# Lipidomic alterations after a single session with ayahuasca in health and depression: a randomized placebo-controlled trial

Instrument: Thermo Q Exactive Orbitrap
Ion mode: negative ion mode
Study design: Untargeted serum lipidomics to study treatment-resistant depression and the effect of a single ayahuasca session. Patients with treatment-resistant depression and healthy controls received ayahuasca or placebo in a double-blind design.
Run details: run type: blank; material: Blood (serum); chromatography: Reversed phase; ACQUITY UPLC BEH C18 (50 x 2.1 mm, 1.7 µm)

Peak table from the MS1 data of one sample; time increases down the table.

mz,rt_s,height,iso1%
361.1869,646,3.2e5,-
371.1708,646,2.8e5,-
330.9471,646,2.7e5,-
410.4084,646,2.4e5,-
354.9258,646,2.3e5,-
396.8765,647,3.6e5,-
228.0453,647,3.6e5,-
510.9183,647,3.4e5,-
556.8565,647,3.3e5,-
440.9494,647,3.0e5,-
633.3263,647,2.3e5,-
900.5947,648,4.1e5,-
873.3026,648,3.7e5,-
242.1761,648,3.5e5,-
287.0447,648,3.0e5,-
517.3008,648,3.6e5,-
300.0809,648,3.5e5,-
416.9416,648,3.2e5,-
512.8552,648,3.0e5,-
224.9930,648,2.8e5,-
475.2549,648,2.5e5,-
253.2172,648,2.4e5,-
549.5251,649,3.7e5,-
202.0295,649,3.6e5,-
749.7026,649,3.4e5,-
227.1290,649,3.0e5,-
150.0018,649,3.0e5,-
429.2127,649,2.9e5,-
343.1760,649,2.5e5,-
127.0401,649,2.3e5,-
172.1424,650,3.8e5,-
329.2333,650,2.3e5,-
127.9966,650,2.7e5,-
126.9050,650,2.3e5,-
372.8863,651,4.1e5,-
875.3015,651,3.3e5,-
459.3274,651,2.9e5,-
173.0819,651,2.7e5,-
403.2701,651,2.7e5,-
104.3033,651,2.1e5,-
315.1812,652,3.2e5,-
445.2585,652,2.7e5,-
227.1654,652,3.4e5,-
803.7503,652,3.2e5,-
200.1737,652,2.7e5,-
141.0532,652,2.7e5,-
255.1239,652,2.4e5,-
438.9790,653,2.9e5,-
353.9290,653,2.8e5,-
135.0451,653,2.7e5,-
396.9828,654,3.4e5,-
225.1132,654,3.2e5,-
336.9517,654,2.9e5,-
437.0265,654,2.2e5,-
381.2625,654,2.9e5,-
378.9851,654,2.7e5,-
203.0297,654,2.4e5,-
359.2078,654,2.4e5,-
473.2801,655,2.8e5,-
429.2495,655,2.4e5,-
759.4036,656,3.9e5,-
469.0294,656,3.6e5,-
651.2464,656,2.7e5,-
684.5972,657,3.8e5,-
309.1740,657,2.7e5,-
791.7496,657,2.5e5,-
228.0453,658,3.7e5,-
299.1863,658,2.9e5,-
358.9618,658,2.7e5,-
445.2077,658,2.6e5,-
389.2903,658,2.0e5,-
224.0233,659,3.9e5,-
186.1137,659,3.1e5,-
417.2497,659,2.9e5,-
243.1600,659,2.7e5,-
403.2336,659,3.1e5,-
287.1503,659,2.7e5,-
496.8903,659,2.5e5,-
405.2130,659,2.2e5,-
952.8278,660,3.2e5,-
845.7964,660,3.0e5,-
405.2671,660,3.0e5,-
150.0019,660,2.8e5,-
459.3272,660,2.7e5,-
199.1339,660,2.4e5,-
925.8100,661,4.1e5,-
475.2548,661,3.9e5,-
116.9286,661,3.5e5,-
155.9469,661,3.1e5,-
689.6814,661,2.6e5,-
611.3869,661,2.3e5,-
544.2865,662,2.9e5,-
317.0186,662,2.7e5,-
373.2231,662,2.3e5,-
365.2363,662,1.9e5,-
287.1865,662,2.5e5,-
789.7703,663,4.1e5,-
216.0043,663,3.2e5,-
536.5493,663,3.1e5,-
127.9966,663,2.7e5,-
394.9776,664,3.6e5,-
202.9969,664,3.3e5,-
419.2283,664,3.1e5,-
387.1663,664,3.0e5,-
253.2174,664,4.2e5,-
300.0805,664,3.5e5,-
617.3248,664,2.0e5,-
464.0157,665,3.7e5,-
301.0106,665,3.1e5,-
517.3013,665,3.1e5,-
217.0884,665,2.5e5,-
550.5649,666,3.8e5,-
213.0154,666,3.1e5,-
1003.5529,666,4.1e5,-
125.0431,666,3.3e5,-
876.5735,667,2.6e5,-
271.1916,667,2.5e5,-
937.5953,668,4.0e5,-
831.5873,668,2.4e5,-
323.2206,669,4.1e5,-
1004.5545,669,4.1e5,-
357.1556,669,3.3e5,-
330.8928,669,3.2e5,-
459.3274,669,3.0e5,-
447.2717,669,3.0e5,-
301.0779,669,2.9e5,-
127.0401,669,3.2e5,-
660.5530,669,3.1e5,-
325.2384,669,2.8e5,-
429.2495,669,2.6e5,-
417.2496,670,3.4e5,-
394.1745,670,2.9e5,-
457.2451,670,2.7e5,-
269.1758,670,2.6e5,-
135.0451,670,2.5e5,-
731.7280,670,2.3e5,-
877.5299,671,3.2e5,-
419.2650,671,2.6e5,-
361.0425,671,2.4e5,-
1007.5834,671,4.1e5,-
926.5785,671,4.0e5,-
285.0262,671,3.9e5,-
951.5632,671,3.5e5,-
487.2905,671,3.4e5,-
403.2701,671,3.2e5,-
834.5459,671,2.6e5,-
396.9826,672,2.7e5,-
1113.5678,673,3.5e5,-
351.2516,673,2.1e5,-
417.3223,674,2.5e5,-
782.5921,674,4.2e5,-
842.5924,674,4.0e5,-
415.1970,674,3.7e5,-
898.6112,674,3.7e5,-
621.0011,674,3.7e5,-
1075.5924,674,3.4e5,-
853.5376,674,3.4e5,69
988.5704,674,3.1e5,-
224.0233,674,3.1e5,-
831.8171,674,3.0e5,-
773.7751,674,2.7e5,-
1004.6094,674,2.6e5,-
139.0765,674,2.5e5,-
325.2008,674,2.2e5,-
871.5923,675,4.0e5,-
182.9884,675,3.5e5,-
358.9618,675,3.2e5,-
173.9574,675,2.7e5,-
141.0617,675,2.4e5,-
102.8508,675,2.2e5,-
747.5823,676,4.1e5,74
233.9243,676,2.7e5,-
276.9587,676,3.7e5,-
401.1817,676,3.5e5,-
101.0608,676,3.3e5,-
127.0400,676,3.0e5,-
267.1238,676,2.4e5,-
198.9756,677,3.7e5,-
137.0607,677,2.4e5,-
872.5946,678,3.4e5,-
170.9111,678,2.6e5,-
873.5878,678,3.6e5,-
764.5988,678,3.2e5,-
977.9217,678,3.0e5,-
343.2124,678,2.2e5,-
981.6042,678,2.1e5,-
125.9947,678,2.0e5,-
203.0297,678,1.9e5,-
464.0155,679,3.5e5,-
999.8622,679,3.4e5,-
859.6175,679,2.9e5,-
141.0224,680,3.9e5,-
634.6588,680,3.4e5,-
377.9665,680,2.7e5,-
832.5874,680,2.4e5,-
432.9501,680,2.2e5,-
756.5677,681,4.0e5,-
535.5456,681,3.8e5,-
227.0536,681,3.5e5,-
465.9862,681,2.9e5,-
